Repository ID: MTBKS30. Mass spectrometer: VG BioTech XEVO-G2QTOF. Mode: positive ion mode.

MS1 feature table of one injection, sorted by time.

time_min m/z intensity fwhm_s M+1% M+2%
0.81 964.556 7.9e2 1 - -
0.81 1047.483 5.2e2 1 - -
0.81 1005.504 5.0e2 1 - -
0.82 794.632 8.0e2 1 - -
0.82 1382.337 5.0e2 1 - -
0.82 1300.360 4.9e2 1 - -
0.82 920.560 4.1e2 1 - -
0.82 123.927 4.0e2 1 - -
0.82 1133.443 6.3e2 2 109 -
0.82 1257.408 6.0e2 1 - -
0.82 1382.361 4.0e2 1 - -
0.82 1089.985 3.5e2 0 94 -
0.82 526.760 7.8e2 1 - -
0.82 1174.428 5.2e2 1 - -
0.82 1004.509 5.2e2 1 - -
0.82 1342.369 5.1e2 1 - -
0.82 923.552 4.8e2 1 - -
0.82 1090.475 9.8e2 2 61 43
0.82 1298.380 7.9e2 1 93 -
0.82 1173.456 6.7e2 1 - -
0.82 1383.345 5.9e2 1 - -
0.82 1469.298 5.7e2 1 - -
0.82 1468.333 5.0e2 1 - -
0.82 1088.486 4.6e2 2 - -
0.82 1427.315 3.8e2 1 97 -
0.82 358.828 3.4e2 1 - -
0.82 376.805 8.6e2 2 - -
0.82 966.541 8.3e2 2 - -
0.82 921.560 7.7e2 2 - -
0.82 1131.450 6.9e2 1 68 -
0.82 210.882 6.3e2 1 - -
0.82 1385.351 5.5e2 2 109 -
0.83 376.811 8.6e2 1 - -
0.83 1258.404 7.9e2 1 - -
0.83 966.524 7.8e2 1 - -
0.83 545.731 6.9e2 1 - -
0.83 714.658 5.4e2 1 - -
0.83 798.624 5.0e2 2 - -
0.83 1385.373 4.1e2 1 - -
0.83 1468.293 7.9e2 1 - -
0.83 1341.364 4.4e2 1 133 -
0.83 1006.010 4.3e2 1 - -
0.83 1173.935 3.8e2 1 95 41
0.83 1470.335 3.5e2 1 - -
0.83 1089.480 1.0e3 1 - -
0.83 882.574 9.0e2 1 - -
0.83 459.773 8.9e2 2 - -
0.83 1214.427 8.8e2 2 79 -
0.83 1173.441 7.9e2 2 - -
0.83 1050.505 7.7e2 2 - -
0.83 965.539 6.6e2 2 - -
0.83 798.605 6.3e2 1 - -
0.83 1175.431 5.9e2 1 - -
0.83 1259.391 5.9e2 1 - -
0.83 1049.517 5.1e2 1 - -
0.83 1341.384 4.2e2 2 - -
0.83 1049.482 3.8e2 2 - -
0.83 1172.450 3.4e2 1 - -
0.83 1302.385 5.7e2 1 49 43
0.83 630.690 5.2e2 2 - -
0.83 1257.435 3.3e2 1 - -
0.83 526.760 7.4e2 0 - -
0.83 1047.511 6.2e2 0 - -
0.83 922.542 5.1e2 1 - -
0.83 1172.427 4.8e2 1 - -
0.83 1007.505 4.6e2 1 66 -
0.83 882.595 4.5e2 1 - -
0.83 416.967 3.9e2 1 - -
0.84 545.736 6.5e2 1 - -
0.84 212.087 4.7e2 1 - -
0.84 583.764 3.6e2 1 - -
0.84 331.872 4.8e2 1 - -
0.84 868.551 4.1e2 1 - -
0.84 465.044 3.9e2 1 - -
0.84 448.739 8.0e2 1 - -
0.84 450.736 6.3e2 1 - -
0.84 786.590 4.9e2 0 - -
0.84 212.084 4.8e2 1 - -
0.84 247.904 4.6e2 1 - -
0.84 380.774 4.0e2 1 - -
0.84 870.559 3.6e2 1 - -
0.85 165.965 5.0e2 1 - -
0.85 465.034 4.4e2 1 - -
0.85 247.914 9.1e2 1 - -
0.85 410.987 6.6e2 1 - -
0.85 374.906 4.0e2 1 - -
0.85 465.051 3.6e2 1 - -
0.85 140.070 9.1e2 2 - -
0.85 114.893 8.8e2 1 - -
0.85 195.978 4.6e2 1 - -
0.85 321.842 4.1e2 1 - -
0.85 209.955 8.7e2 1 - -
0.85 297.073 4.7e2 1 - -
0.85 410.999 4.5e2 1 - -
0.86 410.981 8.6e2 1 - -
0.86 382.070 8.6e2 1 - -
0.86 214.846 7.8e2 1 - -
0.86 120.066 7.8e2 0 - -
0.86 175.119 6.1e2 1 - -
0.86 342.110 5.0e2 1 - -
0.86 455.016 4.8e2 0 - -
0.86 286.140 9.4e2 1 - -
0.86 336.943 6.4e2 1 - -
0.86 342.104 5.1e2 2 - -
0.86 176.894 3.4e2 1 - -
0.86 186.016 9.6e2 1 - -
0.86 203.051 4.8e2 1 - -
0.86 397.855 3.9e2 1 - -
0.86 220.023 3.8e2 1 - -
0.86 272.977 3.8e2 1 - -
0.86 309.062 5.2e2 2 - -
0.86 394.975 4.8e2 1 - -
0.87 223.974 8.7e2 1 - -
0.87 517.003 4.8e2 1 - -
0.87 254.020 4.1e2 1 - -
0.87 383.090 3.5e2 1 - -
0.87 120.064 9.1e2 1 - -
0.87 147.075 4.3e2 2 - -
0.87 235.025 4.0e2 1 - -
0.88 220.028 3.7e2 1 - -
0.88 134.080 8.1e2 2 - -
0.88 184.073 4.0e2 1 - -
0.88 235.019 5.8e2 2 - -
0.88 131.052 8.2e2 2 - -
0.89 279.048 9.5e2 1 - -
0.89 394.980 5.5e2 1 - -
0.89 294.006 4.3e2 0 - -
0.91 564.198 4.5e2 1 - -
0.91 175.060 4.0e2 2 - -
0.91 115.037 3.8e2 1 - -
0.91 243.029 4.1e2 2 - -
0.91 564.211 6.9e2 1 - -
0.91 457.128 3.3e2 1 - -
0.92 158.960 3.7e2 1 - -
0.92 353.084 7.8e2 1 - -
0.92 457.112 5.9e2 2 - -
0.92 175.056 3.4e2 3 - -
0.92 69.035 4.5e2 1 - -
0.92 231.023 3.8e2 1 - -
0.92 302.027 6.2e2 0 - -
0.92 429.932 5.1e2 1 - -
0.92 396.033 9.3e2 0 - -
0.92 255.106 7.3e2 2 - -
0.92 134.083 5.8e2 1 - -
0.92 591.983 4.1e2 1 - -
0.92 293.063 4.1e2 2 - -
0.93 143.032 6.4e2 1 - -
0.93 306.006 5.7e2 1 - -
0.93 476.163 3.8e2 2 - -
0.93 95.049 8.8e2 2 - -
0.93 265.018 5.1e2 1 - -
0.93 603.152 4.8e2 1 - -
0.93 441.114 4.6e2 1 - -
0.93 286.095 4.1e2 1 - -
0.93 836.117 6.2e2 1 - -
0.93 494.009 5.0e2 2 - -
0.93 414.048 4.8e2 1 - -
0.94 558.093 8.4e2 1 - -
0.94 286.090 4.4e2 1 - -
0.94 433.020 4.1e2 1 - -
0.94 576.117 4.1e2 1 - -
0.94 490.191 4.0e2 1 38 -
0.94 495.034 4.0e2 1 - -
0.94 657.068 3.6e2 1 - -
0.94 783.209 7.0e2 1 - -
0.94 194.074 6.2e2 1 - -
0.94 128.042 6.2e2 3 - -
0.94 264.018 4.8e2 1 - -
0.94 176.114 4.6e2 1 - -
0.94 326.110 4.0e2 1 - -
0.94 414.034 3.8e2 2 - -
0.94 696.218 3.4e2 1 - -
0.94 723.210 3.5e2 1 - -
0.94 174.039 9.9e2 2 - -
0.94 124.039 9.9e2 4 - -
0.94 784.223 3.8e2 1 - -
0.94 307.098 3.7e2 1 - -
0.94 685.238 3.6e2 1 - -
0.94 326.116 7.9e2 1 - -
0.94 545.133 6.2e2 2 - -
0.94 294.001 5.2e2 2 - -
0.94 793.229 4.1e2 2 - -
0.94 161.091 4.1e2 2 - -
0.95 558.087 9.4e2 3 29 -
0.95 361.137 6.2e2 2 - -
0.95 121.028 4.4e2 1 - -
0.95 128.072 4.4e2 1 - -
0.95 784.207 3.8e2 1 - -
0.95 245.116 3.7e2 2 - -
0.95 363.070 3.6e2 1 - -
0.95 174.109 3.5e2 1 - -
0.95 112.075 9.8e2 2 - -
0.95 143.034 8.7e2 5 - -
0.95 70.065 6.3e2 2 - -
0.95 271.082 5.9e2 2 - -
0.95 505.171 5.9e2 2 - -
0.95 256.080 4.8e2 2 - -
0.95 333.082 3.7e2 1 - -
0.95 253.069 3.5e2 2 - -
0.95 101.023 3.4e2 2 - -
0.95 685.243 3.4e2 1 - -
0.95 186.112 9.8e2 4 - -
0.95 495.015 9.6e2 2 - -
0.95 836.134 8.8e2 2 - -
0.95 523.195 4.9e2 2 - -
0.95 158.115 3.6e2 1 - -
0.95 186.075 3.5e2 1 - -
0.95 113.023 3.5e2 1 - -
0.95 487.174 3.4e2 1 - -
0.95 204.084 9.6e2 1 - -
0.95 229.154 7.2e2 3 - -
0.95 133.050 5.2e2 2 - -
0.95 245.112 4.8e2 1 - -
0.95 577.112 4.5e2 1 - -
0.95 945.281 4.3e2 1 - -
0.95 332.134 4.3e2 1 - -
0.95 354.606 3.9e2 1 - -
0.95 883.258 6.5e2 1 59 -
0.95 310.085 6.2e2 0 - -
0.95 739.145 5.6e2 2 - -
0.95 664.118 5.6e2 1 - -
0.95 451.108 5.5e2 2 38 -
0.95 131.126 5.4e2 1 - -
0.95 289.060 4.8e2 1 - -
0.95 190.109 4.4e2 2 - -
0.95 158.118 3.6e2 4 - -
0.95 955.212 3.5e2 1 - -
0.95 262.037 3.4e2 2 - -
0.95 739.158 9.9e2 2 - -
0.95 83.049 4.3e2 3 - -
0.95 174.112 4.0e2 2 - -
0.95 603.144 3.8e2 1 - -
0.96 198.149 4.0e2 4 - -
0.96 739.182 4.0e2 1 - -
0.96 505.187 3.8e2 1 - -
0.96 622.671 3.6e2 1 - -
0.96 101.059 3.4e2 2 - -
0.96 204.088 7.3e2 1 - -
0.96 384.084 6.7e2 1 20 -
0.96 176.093 6.4e2 3 - -
0.96 525.163 6.4e2 2 46 -
0.96 344.129 5.1e2 1 - -
0.96 264.022 5.0e2 2 - -
0.96 215.136 4.3e2 1 - -
0.96 696.230 4.1e2 1 - -
0.96 146.117 3.9e2 2 - -
0.96 146.052 3.7e2 3 - -
0.96 657.074 3.4e2 2 - -
0.96 130.086 7.3e2 3 - -
0.96 150.077 7.1e2 3 - -
0.96 712.700 6.0e2 2 - -
0.96 228.051 6.0e2 1 - -
0.96 161.046 4.1e2 1 - -
0.96 190.105 3.9e2 1 - -
0.96 414.046 8.3e2 2 - -
0.96 490.176 7.8e2 1 - -
0.96 148.096 4.8e2 3 - -
0.96 337.092 4.8e2 1 - -
0.96 354.107 6.3e2 3 - -
0.96 289.138 4.4e2 1 - -
0.97 305.028 5.3e2 2 - -
0.97 289.055 4.6e2 2 - -
0.97 723.193 4.4e2 1 - -
0.97 324.012 4.6e2 1 - -
0.97 273.082 3.4e2 2 - -
0.97 460.203 7.3e2 3 - -
0.97 241.155 3.5e2 1 - -
0.97 128.072 6.7e2 1 - -
0.97 664.123 4.9e2 3 - -
0.97 494.026 3.7e2 1 - -
0.97 162.022 8.8e2 3 - -
0.97 225.014 7.7e2 2 - -
0.97 441.094 6.7e2 1 - -
0.97 664.105 3.8e2 1 - -
0.98 381.018 3.6e2 1 - -
0.98 230.991 4.2e2 2 - -
0.98 441.102 7.4e2 1 - -
0.98 172.059 3.3e2 3 - -
0.98 354.608 3.3e2 1 - -
0.98 142.085 5.3e2 2 - -
0.98 205.119 4.3e2 1 - -
0.98 112.077 4.1e2 1 - -
0.98 531.057 3.9e2 1 - -
0.98 128.035 3.5e2 1 - -
0.98 180.050 3.5e2 2 - -
0.99 186.110 6.7e2 2 - -
0.99 370.084 4.7e2 1 56 -
0.99 332.565 3.4e2 2 - -
0.99 72.081 5.8e2 2 - -
0.99 173.127 5.5e2 2 - -
0.99 175.023 4.7e2 1 - -
0.99 89.023 4.4e2 1 - -
0.99 837.143 5.9e2 1 - -
0.99 171.029 4.9e2 4 - -
0.99 247.059 7.3e2 1 - -
0.99 368.008 5.2e2 1 - -
0.99 230.990 4.0e2 1 - -
0.99 305.024 3.9e2 1 - -
1.00 310.093 8.9e2 1 - -
1.00 233.979 3.6e2 1 - -
1.00 258.108 4.7e2 1 - -
1.00 397.037 4.0e2 1 - -
1.00 836.137 4.0e2 1 - -
1.00 157.011 9.7e2 1 - -
1.00 163.063 5.3e2 1 - -
1.00 130.084 4.6e2 1 - -
1.01 279.056 3.6e2 1 - -
1.01 185.130 3.5e2 1 - -
1.01 233.061 6.1e2 1 - -
1.01 368.003 4.6e2 1 - -
1.01 405.012 6.6e2 4 - -
1.01 344.092 3.5e2 1 - -
1.01 305.027 3.7e2 1 - -
1.01 738.163 3.7e2 1 - -
1.02 163.060 3.9e2 2 - -
1.02 193.068 8.1e2 0 - -
1.02 495.033 3.5e2 1 - -
1.02 229.975 3.8e2 4 - -
1.02 258.107 3.6e2 1 - -
1.03 230.993 3.8e2 2 - -
1.03 306.003 4.5e2 1 - -
1.03 230.990 4.4e2 2 - -
1.03 193.069 5.8e2 1 - -
1.04 144.102 3.9e2 1 - -
1.04 463.064 4.7e2 1 - -
1.05 286.920 4.5e2 1 - -
1.05 322.977 3.6e2 1 - -
1.05 396.029 5.7e2 2 - -
1.05 259.963 3.5e2 3 - -
1.08 172.097 8.2e2 4 - -
1.08 285.910 3.9e2 3 - -
1.08 175.022 5.2e2 4 - -
1.08 231.966 4.7e2 1 - -
1.09 101.024 4.4e2 1 - -
1.09 277.935 1.0e3 6 17 -
1.09 381.069 5.1e2 1 - -
1.09 229.974 4.6e2 2 - -
1.09 206.960 3.4e2 1 - -
1.09 177.041 4.0e2 1 - -
1.09 333.957 3.8e2 3 - -
1.10 177.954 3.4e2 2 - -
1.10 286.924 3.6e2 1 - -
1.10 171.032 3.4e2 1 - -
1.10 275.977 3.5e2 1 - -
1.10 333.963 3.5e2 1 - -
1.11 113.961 4.4e2 1 - -
1.11 231.967 5.3e2 2 - -
1.11 229.972 4.8e2 2 - -
1.11 150.078 3.8e2 2 - -
1.11 405.009 4.0e2 2 - -
1.11 393.982 4.3e2 2 - -
1.11 278.974 3.3e2 2 - -
1.12 175.022 7.6e2 1 - -
1.12 286.918 4.5e2 2 - -
1.12 171.031 3.4e2 1 - -
1.12 89.023 6.2e2 6 - -
1.12 160.096 3.8e2 1 - -
1.12 277.936 8.1e2 2 - -
1.13 230.990 8.4e2 2 - -
1.13 128.950 4.4e2 1 - -
1.13 380.975 4.0e2 1 - -
1.13 177.957 3.7e2 1 - -
1.13 113.964 4.8e2 1 - -
1.13 118.086 6.7e2 1 - -
1.13 381.087 3.9e2 1 - -
1.13 286.925 3.8e2 1 - -
1.14 95.010 3.6e2 1 - -
1.14 230.985 5.7e2 1 - -
1.14 381.076 4.9e2 1 - -
1.14 309.090 4.6e2 2 - -
1.15 336.979 3.9e2 1 - -
1.15 201.952 3.7e2 1 - -
1.15 291.948 3.7e2 1 - -
1.15 131.033 3.5e2 3 - -
1.16 189.041 8.4e2 0 - -
1.16 179.049 6.6e2 1 - -
1.16 205.952 6.0e2 2 - -
1.16 141.960 5.3e2 1 - -
1.16 309.096 4.7e2 1 - -
1.16 380.979 4.2e2 2 - -
1.16 141.958 8.0e2 7 - -
1.16 98.984 5.1e2 3 - -
1.16 95.012 4.6e2 3 - -
1.16 130.050 4.1e2 1 - -
1.17 177.039 9.3e2 4 - -
1.17 263.963 5.0e2 1 - -
1.17 246.952 4.0e2 2 - -
1.18 335.938 6.4e2 2 34 -
1.18 130.966 3.9e2 4 - -
1.18 141.018 7.4e2 3 - -
1.18 202.953 4.7e2 4 - -
1.18 179.050 4.4e2 1 - -
1.18 277.034 4.3e2 3 - -
1.19 72.082 3.4e2 3 - -
1.19 132.137 3.7e2 2 - -
1.19 291.951 6.4e2 2 - -
1.19 394.988 5.9e2 1 - -
1.19 215.014 5.3e2 1 - -
1.19 439.976 3.8e2 1 - -
1.19 158.015 3.4e2 3 - -
